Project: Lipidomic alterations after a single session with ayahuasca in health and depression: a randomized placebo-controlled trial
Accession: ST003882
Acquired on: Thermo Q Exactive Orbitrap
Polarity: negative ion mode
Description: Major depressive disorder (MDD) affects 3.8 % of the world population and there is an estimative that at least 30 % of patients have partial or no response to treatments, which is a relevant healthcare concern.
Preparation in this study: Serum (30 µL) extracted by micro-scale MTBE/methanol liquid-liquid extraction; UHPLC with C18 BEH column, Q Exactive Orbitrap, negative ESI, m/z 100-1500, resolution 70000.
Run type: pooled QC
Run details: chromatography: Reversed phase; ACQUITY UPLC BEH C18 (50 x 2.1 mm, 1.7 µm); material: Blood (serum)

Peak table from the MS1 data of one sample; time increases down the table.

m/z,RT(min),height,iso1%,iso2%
147.9701,4.65,8.5e4,-,-
353.9291,4.65,7.7e4,-,-
216.9159,4.67,1.0e5,-,-
375.2024,4.67,7.7e4,-,-
216.9849,4.68,7.3e4,-,-
217.0171,4.69,1.5e5,-,-
217.1081,4.69,7.7e4,-,-
189.0074,4.69,7.2e4,-,-
564.3433,4.70,9.3e4,-,-
142.9097,4.73,1.1e5,-,-
389.1817,4.73,8.4e4,-,-
307.2642,4.74,2.0e5,-,-
156.9514,4.74,8.5e4,-,-
159.1026,4.75,1.0e5,-,-
448.8461,4.75,8.9e4,-,-
125.9001,4.76,1.3e5,-,-
378.9847,4.78,1.0e5,-,-
187.1339,4.78,1.0e5,-,-
131.0614,4.78,7.5e4,-,-
332.8838,4.79,8.9e4,-,-
483.2629,4.79,7.9e4,-,-
494.8280,4.79,7.6e4,-,-
225.1132,4.79,7.1e4,-,-
216.9156,4.80,1.0e5,-,-
157.9941,4.80,7.7e4,-,-
259.1552,4.81,8.6e4,-,-
297.2798,4.81,7.1e4,-,-
169.0169,4.84,7.2e4,-,-
146.9720,4.85,1.8e5,-,-
301.0776,4.85,7.5e4,-,-
357.1919,4.86,8.1e4,-,-
231.9432,4.86,7.8e4,-,-
137.0275,4.87,2.7e5,-,-
146.9597,4.87,1.5e5,-,-
453.2889,4.87,9.3e4,-,-
194.9280,4.87,8.2e4,-,-
457.9980,4.87,7.7e4,-,-
403.1969,4.87,7.4e4,-,-
343.1760,4.87,7.1e4,-,-
389.0765,4.89,8.3e4,-,-
341.1964,4.89,7.6e4,-,-
223.7984,4.89,7.6e4,-,-
141.0074,4.89,7.3e4,-,-
194.9399,4.90,9.3e4,-,-
147.0134,4.90,8.5e4,-,-
229.1078,4.90,7.8e4,-,-
327.1806,4.91,1.0e5,-,-
626.3457,4.92,8.6e4,-,-
396.8767,4.92,7.7e4,-,-
146.9597,4.94,1.5e5,-,-
112.0016,4.94,1.4e5,-,-
318.0367,4.94,7.9e4,-,-
230.0280,4.95,8.2e4,-,-
223.0280,4.96,7.2e4,-,-
141.0630,4.97,1.1e5,-,-
217.0907,4.97,1.0e5,-,-
122.0328,4.98,9.2e4,-,-
391.3054,5.00,1.0e5,-,-
257.2395,5.00,1.0e5,-,-
369.3009,5.00,8.4e4,-,-
301.1292,5.00,7.1e4,-,-
255.1237,5.01,7.8e4,-,-
163.0400,5.02,9.1e4,-,-
146.9183,5.04,8.5e4,-,-
157.0356,5.04,8.0e4,-,-
407.2651,5.04,7.7e4,-,-
183.0046,5.04,7.7e4,-,-
116.0798,5.06,9.3e4,-,-
424.8559,5.06,8.9e4,-,-
189.0074,5.07,7.8e4,-,-
141.0609,5.08,1.5e5,-,-
410.1622,5.08,7.4e4,-,-
221.9993,5.09,9.4e4,-,-
412.9502,5.11,9.6e4,-,-
123.0564,5.11,8.9e4,-,-
209.0043,5.11,8.8e4,-,-
211.9313,5.11,8.2e4,-,-
313.2385,5.12,7.4e4,-,-
578.3463,5.13,9.8e4,-,-
171.0663,5.13,9.0e4,-,-
139.0071,5.13,7.2e4,-,-
197.9631,5.14,2.2e5,-,-
274.9621,5.14,8.8e4,-,-
391.3158,5.14,8.2e4,-,-
552.3305,5.16,9.1e4,-,-
597.2176,5.16,7.7e4,-,-
375.1847,5.17,3.8e5,33,17
602.3465,5.17,3.0e5,37,-
816.5765,5.17,2.5e5,-,-
547.3116,5.17,1.1e5,-,-
415.2335,5.17,1.1e5,-,-
299.1498,5.17,9.6e4,-,-
329.1605,5.17,9.4e4,-,-
318.0366,5.18,8.9e4,-,-
245.1030,5.18,8.3e4,-,-
146.9596,5.19,1.5e5,-,-
141.0629,5.19,1.1e5,-,-
241.1807,5.19,1.0e5,-,-
259.1189,5.19,7.9e4,-,-
300.2626,5.19,7.6e4,-,-
279.0390,5.19,7.4e4,-,-
140.9718,5.20,1.5e5,-,-
216.9176,5.20,1.4e5,-,-
141.0116,5.22,2.8e5,-,-
365.2461,5.22,1.5e5,-,-
216.9198,5.22,1.5e5,-,-
140.9733,5.22,1.3e5,-,-
256.9580,5.22,7.7e4,-,-
127.0764,5.22,7.1e4,-,-
381.3374,5.23,1.4e5,-,-
243.1600,5.24,8.9e4,-,-
415.1973,5.24,7.9e4,-,-
290.9058,5.24,7.3e4,-,-
465.3418,5.25,1.5e5,-,-
183.0330,5.25,8.8e4,-,-
331.1762,5.25,7.6e4,-,-
257.1761,5.27,7.6e4,-,-
141.0114,5.28,2.7e5,-,-
146.9598,5.28,1.6e5,-,-
457.9983,5.28,1.1e5,-,-
286.9508,5.28,8.9e4,-,-
225.1132,5.28,7.7e4,-,-
412.8735,5.28,7.5e4,-,-
147.9701,5.28,7.3e4,-,-
396.1462,5.30,8.5e4,-,-
387.2025,5.30,7.4e4,-,-
149.0093,5.32,7.9e4,-,-
319.0335,5.32,7.8e4,-,-
347.8781,5.33,7.3e4,-,-
316.9247,5.34,7.4e4,-,-
357.1918,5.35,9.9e4,-,-
391.3152,5.35,8.1e4,-,-
122.0248,5.35,7.4e4,-,-
125.9001,5.36,1.4e5,-,-
178.9631,5.36,1.0e5,-,-
259.1551,5.36,8.1e4,-,-
283.1914,5.38,8.5e4,-,-
479.3226,5.38,8.1e4,-,-
216.9849,5.38,7.8e4,-,-
280.2363,5.39,1.2e5,-,-
273.1344,5.39,1.0e5,-,-
118.0411,5.39,9.4e4,-,-
279.0391,5.39,7.1e4,-,-
206.9804,5.40,7.7e4,-,-
211.0977,5.41,7.2e4,-,-
141.0112,5.42,2.7e5,-,-
157.0505,5.42,9.9e4,-,-
389.0775,5.42,8.9e4,-,-
298.1562,5.42,8.7e4,-,-
187.1339,5.42,8.1e4,-,-
245.1030,5.42,7.8e4,-,-
282.9712,5.44,1.4e5,-,-
139.0070,5.44,1.2e5,-,-
392.2651,5.44,1.2e5,-,-
465.2795,5.44,8.9e4,-,-
540.3209,5.45,4.6e5,37,-
250.9814,5.45,4.4e5,-,-
380.0325,5.45,4.0e5,13,-
252.9786,5.45,2.4e5,-,-
513.3024,5.45,1.4e5,-,-
248.0799,5.45,1.2e5,-,-
116.9285,5.45,1.2e5,-,-
593.2777,5.45,1.0e5,-,-
231.0873,5.45,1.0e5,-,-
300.0807,5.45,9.6e4,-,-
227.1290,5.45,9.6e4,-,-
274.9622,5.45,8.6e4,-,-
415.2336,5.45,8.4e4,-,-
141.0261,5.45,7.7e4,-,-
353.0136,5.46,4.3e5,-,-
280.9740,5.46,2.9e5,-,-
618.2987,5.46,2.3e5,50,-
355.0106,5.46,2.2e5,-,-
591.2794,5.46,1.6e5,-,-
315.1450,5.46,1.1e5,-,-
155.1077,5.46,1.0e5,-,-
141.0628,5.46,9.9e4,-,-
531.2830,5.46,9.8e4,-,-
510.3289,5.46,9.6e4,-,-
126.9872,5.46,8.8e4,-,-
445.2432,5.46,7.5e4,-,-
371.1704,5.46,7.5e4,-,-
197.1181,5.46,7.2e4,-,-
465.2725,5.47,1.7e5,-,-
100.9336,5.47,1.1e5,-,-
299.1497,5.47,1.1e5,-,-
125.0431,5.47,1.0e5,-,-
165.0408,5.47,1.0e5,-,-
249.1496,5.47,9.1e4,-,-
490.8733,5.47,9.1e4,-,-
357.1919,5.47,8.9e4,-,-
229.1442,5.47,7.4e4,-,-
136.8630,5.49,1.3e5,-,-
186.1136,5.49,1.2e5,-,-
445.2577,5.49,1.2e5,-,-
417.3221,5.49,1.0e5,-,-
234.9287,5.49,8.0e4,-,-
492.2467,5.49,8.0e4,-,-
412.9501,5.49,8.0e4,-,-
255.9606,5.50,9.2e4,-,-
318.0365,5.50,9.0e4,-,-
387.2025,5.50,9.0e4,-,-
257.1031,5.50,7.7e4,-,-
290.9058,5.50,7.5e4,-,-
123.0564,5.50,7.5e4,-,-
356.9768,5.51,8.1e4,-,-
433.2083,5.51,7.2e4,-,-
547.3113,5.52,8.1e4,-,-
185.0278,5.52,7.7e4,-,-
305.1607,5.52,7.5e4,-,-
139.0231,5.52,7.4e4,-,-
157.0356,5.52,7.2e4,-,-
401.2180,5.53,9.7e4,-,-
345.1919,5.53,7.5e4,-,-
568.9478,5.53,7.4e4,-,-
116.0798,5.55,9.6e4,-,-
255.1237,5.55,9.1e4,-,-
327.2539,5.55,7.6e4,-,-
229.1079,5.56,7.3e4,-,-
231.0873,5.57,7.5e4,-,-
216.9193,5.58,1.6e5,-,-
142.9097,5.58,9.5e4,-,-
159.1026,5.59,1.2e5,-,-
237.9505,5.59,8.6e4,-,-
508.3567,5.59,7.9e4,-,-
225.1134,5.59,7.9e4,-,-
146.9737,5.59,7.3e4,-,-
285.2070,5.59,7.1e4,-,-
508.8124,5.61,9.7e4,-,-
336.9520,5.61,8.5e4,-,-
153.0920,5.61,7.2e4,-,-
844.6071,5.62,1.0e5,-,-
660.3488,5.62,8.8e4,-,-
227.0923,5.62,8.7e4,-,-
283.1915,5.62,7.7e4,-,-
428.9150,5.62,7.3e4,-,-
407.2652,5.63,1.0e5,-,-
243.1601,5.63,9.2e4,-,-
550.8396,5.63,7.1e4,-,-
217.1080,5.64,8.1e4,-,-
490.8729,5.64,7.9e4,-,-
141.0113,5.66,2.8e5,-,-
345.1553,5.66,7.2e4,-,-
259.1188,5.67,7.2e4,-,-
146.9715,5.68,1.6e5,-,-
347.8782,5.69,8.7e4,-,-
357.1919,5.69,8.3e4,-,-
230.9346,5.69,8.1e4,-,-
301.1656,5.69,7.9e4,-,-
331.1762,5.70,7.4e4,-,-
275.0263,5.72,1.1e5,-,-
408.8695,5.72,9.4e4,-,-
153.0920,5.72,8.3e4,-,-
127.0764,5.73,8.1e4,-,-
415.3066,5.73,7.9e4,-,-
194.9280,5.74,1.1e5,-,-
378.9849,5.74,9.3e4,-,-
173.0454,5.74,8.3e4,-,-
216.9858,5.74,7.7e4,-,-
139.0070,5.75,9.2e4,-,-
421.2990,5.77,1.1e5,-,-
147.9701,5.77,8.1e4,-,-
286.9508,5.77,7.5e4,-,-
465.3418,5.78,1.9e5,-,-
146.9719,5.78,1.5e5,-,-
523.2564,5.78,1.2e5,-,-
140.9735,5.78,1.2e5,-,-
118.9182,5.78,1.1e5,-,-
125.9000,5.78,1.1e5,-,-
447.2708,5.78,9.3e4,-,-
381.0324,5.78,8.7e4,-,-
175.0975,5.78,8.3e4,-,-
490.8727,5.78,8.0e4,-,-
146.9193,5.78,7.8e4,-,-
689.5572,5.79,1.2e5,68,-
301.1292,5.79,8.4e4,-,-
218.9632,5.79,7.6e4,-,-
428.9149,5.79,7.4e4,-,-
141.0112,5.80,2.7e5,-,-
141.0621,5.80,1.3e5,-,-
183.0330,5.80,8.3e4,-,-
221.0666,5.82,1.0e5,-,-
230.0280,5.82,9.6e4,-,-
229.1079,5.82,9.2e4,-,-
285.2071,5.82,7.7e4,-,-
345.1554,5.82,7.4e4,-,-
547.3115,5.83,1.0e5,-,-
140.9862,5.83,9.0e4,-,-
169.1234,5.83,7.8e4,-,-
413.2205,5.84,8.5e4,-,-
259.1551,5.84,8.1e4,-,-
171.0663,5.84,7.4e4,-,-
100.9336,5.84,7.3e4,-,-
467.2861,5.85,2.3e5,-,-
391.3054,5.85,9.5e4,-,-
116.9286,5.85,8.9e4,-,-
241.1807,5.85,7.3e4,-,-
211.9313,5.86,8.9e4,-,-
187.1338,5.86,7.4e4,-,-
169.0170,5.88,7.2e4,-,-
216.9207,5.88,7.1e4,-,-
257.2394,5.89,1.2e5,-,-
217.0890,5.90,1.5e5,-,-
243.1601,5.91,9.3e4,-,-
259.1188,5.91,8.7e4,-,-
375.2024,5.91,7.7e4,-,-
569.2222,5.94,1.0e5,-,-
375.1660,5.94,8.2e4,-,-
378.9848,5.95,1.2e5,-,-
415.3065,5.96,1.2e5,-,-
358.9510,5.96,8.5e4,-,-
327.2540,5.96,7.7e4,-,-
188.9718,5.97,1.0e5,-,-
161.0455,5.97,7.7e4,-,-
146.9597,5.99,1.4e5,-,-
217.0870,6.02,1.5e5,-,-
169.0169,6.02,9.0e4,-,-
147.0130,6.02,8.1e4,-,-
257.1030,6.02,7.4e4,-,-
309.2799,6.04,1.3e5,-,-
375.1661,6.04,8.5e4,-,-
418.9127,6.04,7.3e4,-,-
100.9336,6.05,9.3e4,-,-
131.0614,6.05,7.8e4,-,-
216.9846,6.05,7.7e4,-,-
141.0621,6.06,1.3e5,-,-
142.0121,6.06,1.1e5,-,-
364.9280,6.06,1.1e5,-,-
276.9429,6.06,9.7e4,-,-
206.9803,6.06,8.0e4,-,-
136.8630,6.06,8.0e4,-,-
469.3110,6.06,7.6e4,-,-
217.0172,6.07,1.5e5,-,-
273.1345,6.07,1.2e5,-,-
343.1759,6.07,9.8e4,-,-
301.1292,6.07,7.8e4,-,-
221.0665,6.08,8.5e4,-,-
618.2980,6.10,3.7e5,-,-
407.2651,6.10,1.1e5,-,-
415.2332,6.10,8.7e4,-,-
300.2626,6.10,8.7e4,-,-
301.1656,6.10,7.6e4,-,-
547.2962,6.10,7.5e4,-,-
248.0799,6.11,1.6e5,-,-
391.3057,6.11,9.1e4,-,-
359.2077,6.11,7.9e4,-,-
290.9058,6.11,7.7e4,-,-
480.3093,6.13,1.1e5,-,-
327.2539,6.13,8.5e4,-,-
365.8886,6.16,1.3e5,-,-
125.9000,6.16,1.2e5,-,-
219.9991,6.16,1.0e5,-,-
275.0262,6.16,9.3e4,-,-
147.9701,6.16,9.2e4,-,-
125.0432,6.16,7.7e4,-,-
282.2521,6.17,1.2e5,-,-
331.1764,6.17,8.1e4,-,-
470.2605,6.18,1.5e5,-,-
372.8654,6.18,9.0e4,-,-
216.9170,6.19,1.6e5,-,-
457.9984,6.19,1.1e5,-,-
287.0445,6.19,7.8e4,-,-
845.6092,6.19,7.4e4,-,-
146.9720,6.21,1.7e5,-,-
604.3618,6.21,1.1e5,-,-
387.2026,6.21,8.1e4,-,-
428.9148,6.21,7.1e4,-,-
389.1820,6.22,7.2e4,-,-
146.9598,6.23,1.5e5,-,-
161.0455,6.23,8.0e4,-,-
141.0111,6.24,2.7e5,-,-
406.9361,6.24,9.5e4,-,-
271.1188,6.24,9.4e4,-,-
245.1030,6.24,9.0e4,-,-
234.9287,6.24,8.1e4,-,-
172.1060,6.24,7.1e4,-,-
217.0866,6.25,1.5e5,-,-
233.9786,6.25,8.7e4,-,-
127.0764,6.25,8.2e4,-,-
117.0557,6.25,7.3e4,-,-
465.2797,6.27,1.2e5,-,-
271.2281,6.27,1.0e5,-,-
176.9809,6.28,1.1e5,-,-
391.3156,6.28,1.1e5,-,-
492.2465,6.28,1.0e5,-,-
568.2261,6.28,9.4e4,-,-
352.9486,6.28,9.2e4,-,-
187.1339,6.28,9.2e4,-,-
142.9097,6.28,9.0e4,-,-
336.9520,6.28,7.7e4,-,-
167.0713,6.30,8.1e4,-,-
216.9888,6.31,1.6e5,-,-
165.0408,6.33,9.7e4,-,-
479.3231,6.33,8.1e4,-,-
465.3418,6.34,2.7e5,-,-
190.8945,6.34,1.7e5,-,-
619.3006,6.34,1.7e5,-,-
539.3456,6.34,9.6e4,-,-
513.3029,6.34,8.7e4,-,-
617.3225,6.34,8.6e4,-,-
